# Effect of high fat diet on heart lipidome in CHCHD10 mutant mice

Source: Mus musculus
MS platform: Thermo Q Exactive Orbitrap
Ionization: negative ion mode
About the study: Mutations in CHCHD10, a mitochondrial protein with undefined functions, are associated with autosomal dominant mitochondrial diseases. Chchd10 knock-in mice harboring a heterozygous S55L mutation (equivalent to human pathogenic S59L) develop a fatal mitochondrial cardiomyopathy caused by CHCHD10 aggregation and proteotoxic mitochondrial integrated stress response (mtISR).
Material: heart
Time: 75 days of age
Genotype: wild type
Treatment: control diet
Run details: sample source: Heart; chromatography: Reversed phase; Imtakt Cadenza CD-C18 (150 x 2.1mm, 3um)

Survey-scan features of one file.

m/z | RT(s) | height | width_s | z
716.2798 | 333 | 9.7e4 | 8 | -
301.2173 | 333 | 9.7e4 | 8 | -
639.2780 | 333 | 9.6e4 | 8 | -
838.5604 | 333 | 9.0e4 | 6 | -
545.2704 | 333 | 8.8e4 | 7 | -
768.2933 | 333 | 8.6e4 | 9 | 1
566.3126 | 333 | 8.2e4 | 7 | -
1045.6235 | 333 | 7.9e4 | 7 | 1
717.2972 | 333 | 6.9e4 | 9 | -
1100.6532 | 333 | 6.8e4 | 6 | -
608.3575 | 333 | 5.2e4 | 9 | -
690.2767 | 333 | 5.1e4 | 9 | -
554.3021 | 335 | 4.0e5 | 8 | 1
648.2925 | 335 | 1.7e5 | 8 | -
461.2677 | 335 | 1.6e5 | 11 | 1
415.2258 | 335 | 1.1e5 | 7 | 1
684.2895 | 335 | 1.0e5 | 11 | 1
712.2619 | 335 | 9.6e4 | 8 | -
411.2425 | 335 | 7.8e4 | 9 | -
236.1053 | 335 | 7.0e4 | 67 | -
496.2684 | 335 | 6.0e4 | 8 | 1
752.2763 | 335 | 5.2e4 | 8 | -
643.3418 | 335 | 4.9e4 | 11 | -
483.2731 | 336 | 2.7e5 | 7 | -
594.2821 | 336 | 1.0e5 | 6 | 1
528.2733 | 337 | 5.2e5 | 7 | 1
858.5331 | 337 | 1.3e5 | 6 | 1
526.3152 | 338 | 3.0e5 | 7 | 1
407.1875 | 339 | 3.0e5 | 12 | 1
424.1779 | 339 | 2.5e5 | 18 | 1
520.2700 | 339 | 1.6e5 | 8 | 1
493.2514 | 339 | 7.4e4 | 7 | 1
423.1617 | 339 | 5.9e4 | 11 | -
362.2373 | 340 | 4.3e5 | 6 | 1
665.2926 | 340 | 1.4e5 | 7 | 1
607.3377 | 340 | 9.9e4 | 7 | 1
475.1752 | 340 | 8.0e4 | 18 | -
580.3182 | 340 | 5.5e4 | 7 | -
726.3228 | 340 | 5.5e4 | 6 | 1
379.1562 | 340 | 4.8e4 | 42 | -
682.3343 | 342 | 3.8e5 | 7 | 1
631.3369 | 342 | 2.5e5 | 7 | 1
801.9849 | 342 | 2.1e5 | 6 | 1
658.3346 | 342 | 2.1e5 | 7 | 1
750.3215 | 342 | 1.4e5 | 7 | 1
604.3182 | 342 | 1.1e5 | 7 | -
554.3250 | 342 | 1.1e5 | 7 | 1
784.9938 | 342 | 9.2e4 | 6 | -
666.3207 | 342 | 7.4e4 | 7 | 1
908.5485 | 342 | 7.4e4 | 6 | 1
699.3261 | 342 | 6.6e4 | 8 | -
744.3049 | 342 | 5.7e4 | 8 | -
641.3043 | 342 | 5.6e4 | 7 | -
623.3199 | 342 | 5.3e4 | 7 | -
612.2538 | 343 | 9.3e4 | 11 | 1
574.2557 | 343 | 7.4e4 | 6 | -
645.2640 | 343 | 4.7e4 | 7 | -
544.2661 | 344 | 4.2e5 | 7 | 1
577.2764 | 344 | 1.9e5 | 8 | 1
561.2569 | 344 | 1.5e5 | 8 | 1
534.2375 | 344 | 5.4e4 | 6 | -
529.3317 | 344 | 5.4e4 | 7 | -
560.2398 | 344 | 5.0e4 | 8 | -
640.3626 | 345 | 3.3e5 | 7 | 1
554.2881 | 345 | 2.3e5 | 7 | 1
643.3197 | 345 | 1.2e5 | 8 | 1
522.2842 | 345 | 1.1e5 | 11 | 1
337.2059 | 345 | 8.5e4 | 7 | -
307.1951 | 345 | 7.0e4 | 7 | -
606.2368 | 345 | 6.5e4 | 8 | -
594.2654 | 345 | 6.2e4 | 7 | 1
321.2436 | 345 | 5.6e4 | 7 | -
504.2737 | 346 | 1.1e5 | 7 | 1
541.2321 | 346 | 8.8e4 | 7 | 1
960.5593 | 346 | 6.6e4 | 4 | -
560.3018 | 346 | 6.4e4 | 7 | 1
551.2609 | 347 | 5.6e5 | 8 | -
568.2501 | 347 | 2.2e5 | 8 | 1
250.1450 | 347 | 1.1e5 | 11 | 1
613.2317 | 347 | 9.5e4 | 7 | 1
603.2325 | 347 | 8.4e4 | 7 | -
967.5542 | 347 | 8.0e4 | 6 | 1
567.2334 | 347 | 6.8e4 | 6 | -
687.2356 | 347 | 5.7e4 | 6 | -
681.2184 | 347 | 5.6e4 | 8 | -
989.5356 | 347 | 5.3e4 | 5 | -
636.2388 | 347 | 5.3e4 | 6 | -
552.3311 | 349 | 2.0e5 | 8 | 1
619.2484 | 349 | 1.8e5 | 8 | 1
559.3751 | 349 | 4.9e4 | 7 | -
388.2531 | 350 | 3.8e5 | 8 | 1
417.2110 | 350 | 8.4e4 | 18 | 1
592.3280 | 351 | 1.1e5 | 11 | 1
546.2862 | 351 | 1.0e5 | 11 | 1
255.2330 | 351 | 5.6e4 | 12 | -
570.2833 | 351 | 5.2e4 | 8 | -
502.2948 | 352 | 3.3e5 | 8 | 1
611.2730 | 352 | 2.3e5 | 8 | 1
243.1966 | 352 | 1.5e5 | 8 | 1
624.2710 | 352 | 8.8e4 | 7 | 1
584.2538 | 352 | 7.6e4 | 7 | -
730.2577 | 352 | 7.5e4 | 6 | 1
662.2700 | 353 | 1.8e5 | 7 | 1
646.2533 | 353 | 9.5e4 | 6 | 1
656.2529 | 353 | 8.0e4 | 8 | 1
610.2561 | 353 | 7.4e4 | 8 | -
679.2615 | 353 | 5.0e4 | 7 | -
678.2438 | 353 | 4.9e4 | 7 | -
1053.5967 | 353 | 4.8e4 | 6 | 1
724.2401 | 355 | 5.6e4 | 8 | -
608.3190 | 356 | 5.8e5 | 7 | 1
535.3048 | 356 | 1.8e5 | 7 | 1
676.3063 | 356 | 1.6e5 | 8 | 1
1021.6280 | 356 | 9.5e4 | 6 | 1
692.2804 | 356 | 5.4e4 | 6 | -
480.3100 | 357 | 2.5e5 | 7 | 1
530.3026 | 357 | 1.5e5 | 8 | 1
592.3032 | 357 | 1.1e5 | 7 | -
558.3250 | 357 | 9.8e4 | 7 | 1
624.2932 | 357 | 8.2e4 | 7 | -
598.2895 | 357 | 7.0e4 | 7 | 1
744.2935 | 357 | 6.2e4 | 7 | 1
660.2903 | 357 | 5.7e4 | 7 | 1
381.2320 | 357 | 5.2e4 | 7 | -
473.2829 | 358 | 4.8e5 | 7 | 1
464.2785 | 358 | 6.1e4 | 9 | 1
274.1451 | 359 | 9.9e4 | 12 | 1
489.2780 | 361 | 2.9e5 | 8 | 1
684.3500 | 361 | 7.8e4 | 8 | 1
618.3437 | 361 | 5.2e4 | 7 | -
281.2487 | 362 | 7.7e4 | 12 | 1
554.2884 | 363 | 1.6e5 | 7 | 1
696.3047 | 364 | 1.5e5 | 6 | -
585.3048 | 364 | 1.2e5 | 8 | 1
719.3124 | 364 | 1.1e5 | 6 | -
686.3048 | 364 | 1.1e5 | 5 | -
770.3086 | 364 | 1.1e5 | 5 | -
409.2364 | 364 | 7.7e4 | 8 | -
786.2828 | 364 | 6.4e4 | 5 | -
590.3809 | 364 | 5.5e4 | 6 | -
1047.6432 | 364 | 5.3e4 | 6 | 1
787.2993 | 364 | 5.0e4 | 5 | -
702.3217 | 365 | 4.2e5 | 6 | 1
556.3176 | 365 | 4.2e5 | 7 | -
618.3181 | 365 | 3.3e5 | 6 | 1
1087.6940 | 365 | 2.9e5 | 6 | 1
651.3259 | 365 | 2.2e5 | 6 | 1
1155.6813 | 365 | 1.6e5 | 4 | 1
650.3079 | 365 | 1.5e5 | 7 | -
718.2947 | 365 | 1.2e5 | 5 | -
714.2777 | 365 | 1.0e5 | 4 | 1
764.2920 | 365 | 1.0e5 | 5 | -
711.2714 | 365 | 8.8e4 | 4 | -
575.3970 | 365 | 8.3e4 | 7 | -
712.2762 | 365 | 8.0e4 | 7 | -
506.3249 | 366 | 5.8e5 | 8 | 1
1197.6557 | 366 | 1.1e5 | 5 | -
1129.6661 | 368 | 3.6e5 | 6 | 1
1078.6679 | 368 | 1.5e5 | 7 | 1
1146.6555 | 368 | 1.5e5 | 6 | -
1145.6437 | 368 | 9.3e4 | 5 | -
535.3042 | 368 | 7.6e4 | 8 | -
806.2644 | 368 | 7.3e4 | 3 | -
710.2446 | 368 | 5.7e4 | 10 | -
670.2883 | 369 | 3.6e5 | 12 | -
598.2881 | 369 | 2.6e5 | 10 | -
1557.0075 | 369 | 2.3e5 | 5 | 1
691.0004 | 369 | 1.7e5 | 47 | -
255.2323 | 369 | 1.2e5 | 8 | -
753.2404 | 369 | 1.0e5 | 9 | -
600.2871 | 369 | 9.7e4 | 8 | -
820.5168 | 369 | 9.3e4 | 8 | -
299.2590 | 369 | 8.8e4 | 10 | -
850.5597 | 369 | 8.5e4 | 10 | -
624.3523 | 369 | 7.4e4 | 19 | -
624.2916 | 370 | 4.7e5 | 9 | -
1025.6348 | 370 | 3.4e5 | 7 | 1
1171.6398 | 370 | 3.1e5 | 9 | 1
1087.6350 | 370 | 2.6e5 | 7 | 1
1120.6364 | 370 | 2.5e5 | 8 | 1
660.2896 | 370 | 2.3e5 | 12 | -
1598.9809 | 370 | 2.2e5 | 6 | 1
1119.6254 | 370 | 1.9e5 | 8 | -
1165.6220 | 370 | 1.7e5 | 7 | 1
1093.6223 | 370 | 1.6e5 | 8 | 1
540.6659 | 370 | 1.6e5 | 8 | -
1134.5801 | 370 | 1.5e5 | 6 | -
584.3577 | 370 | 1.4e5 | 8 | -
1547.9839 | 370 | 1.3e5 | 7 | 1
1155.6221 | 370 | 1.2e5 | 7 | -
628.3469 | 370 | 1.1e5 | 7 | -
708.2442 | 370 | 1.0e5 | 8 | -
376.2523 | 370 | 8.9e4 | 6 | -
688.2612 | 371 | 2.3e5 | 9 | 1
1188.6214 | 371 | 1.8e5 | 7 | -
744.2936 | 371 | 1.3e5 | 14 | -
681.4097 | 371 | 1.3e5 | 8 | -
1239.6252 | 371 | 1.1e5 | 5 | -
640.2560 | 371 | 1.1e5 | 7 | -
835.5356 | 371 | 1.1e5 | 8 | -
